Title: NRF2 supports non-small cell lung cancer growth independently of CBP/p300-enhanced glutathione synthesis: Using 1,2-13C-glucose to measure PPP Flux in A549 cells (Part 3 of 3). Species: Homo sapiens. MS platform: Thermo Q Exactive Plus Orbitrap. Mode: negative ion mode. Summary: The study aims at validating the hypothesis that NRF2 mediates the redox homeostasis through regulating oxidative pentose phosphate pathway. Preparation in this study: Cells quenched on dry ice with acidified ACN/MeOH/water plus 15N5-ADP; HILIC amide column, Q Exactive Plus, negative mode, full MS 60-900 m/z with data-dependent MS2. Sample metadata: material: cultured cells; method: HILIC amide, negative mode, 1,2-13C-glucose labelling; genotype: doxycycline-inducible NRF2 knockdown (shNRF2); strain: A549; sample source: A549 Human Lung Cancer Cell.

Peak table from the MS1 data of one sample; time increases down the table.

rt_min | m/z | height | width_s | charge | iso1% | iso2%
3.83 | 219.055 | 1.2e6 | 2 | - | - | -
3.83 | 330.168 | 1.1e6 | 1 | - | - | -
3.83 | 271.103 | 8.2e5 | 1 | - | - | -
3.83 | 221.052 | 5.1e5 | 1 | - | - | -
3.83 | 310.106 | 4.8e5 | 5 | - | - | -
3.83 | 217.048 | 4.4e5 | 2 | - | - | -
3.84 | 195.033 | 3.7e6 | 3 | - | - | -
3.84 | 132.029 | 8.4e5 | 2 | - | - | -
3.84 | 203.067 | 6.7e5 | 2 | - | - | -
3.84 | 106.980 | 4.6e5 | 1 | - | - | -
3.84 | 197.039 | 4.3e5 | 3 | - | - | -
3.84 | 205.073 | 3.4e5 | 2 | - | - | -
3.84 | 306.087 | 4.8e6 | 2 | 1 | 11 | -
3.84 | 375.150 | 6.3e5 | 1 | - | - | -
3.84 | 373.144 | 3.6e5 | 1 | - | - | -
3.85 | 106.980 | 9.2e5 | 3 | - | - | -
3.85 | 537.008 | 3.8e6 | 2 | 1 | 11 | 25
3.85 | 499.052 | 3.3e6 | 2 | - | - | -
3.85 | 574.963 | 1.8e6 | 2 | - | - | -
3.85 | 347.044 | 8.1e5 | 2 | - | - | -
3.85 | 433.975 | 6.7e5 | 2 | - | - | -
3.85 | 198.043 | 6.4e5 | 3 | - | - | -
3.85 | 624.067 | 6.2e5 | 1 | - | - | -
3.85 | 411.993 | 5.6e5 | 2 | - | - | -
3.85 | 558.989 | 4.5e5 | 2 | - | - | -
3.85 | 280.988 | 4.4e5 | 2 | - | - | -
3.85 | 521.033 | 3.9e5 | 1 | - | - | -
3.85 | 80.964 | 3.8e5 | 2 | - | - | -
3.86 | 125.003 | 4.0e6 | 2 | 1 | 12 | 28
3.86 | 81.952 | 1.1e6 | 2 | - | - | -
3.86 | 171.065 | 6.8e5 | 2 | - | - | -
3.86 | 662.022 | 6.0e5 | 1 | - | - | -
3.86 | 501.047 | 5.3e5 | 1 | - | - | -
3.86 | 131.034 | 3.8e5 | 3 | - | - | -
3.86 | 118.075 | 3.4e5 | 3 | - | - | -
3.86 | 576.959 | 7.2e5 | 1 | - | - | -
3.86 | 94.979 | 5.8e5 | 3 | - | - | -
3.86 | 449.949 | 2.8e6 | 3 | 1 | 8 | -
3.86 | 115.030 | 2.2e6 | 1 | 1 | 16 | -
3.86 | 196.036 | 1.6e6 | 3 | - | - | -
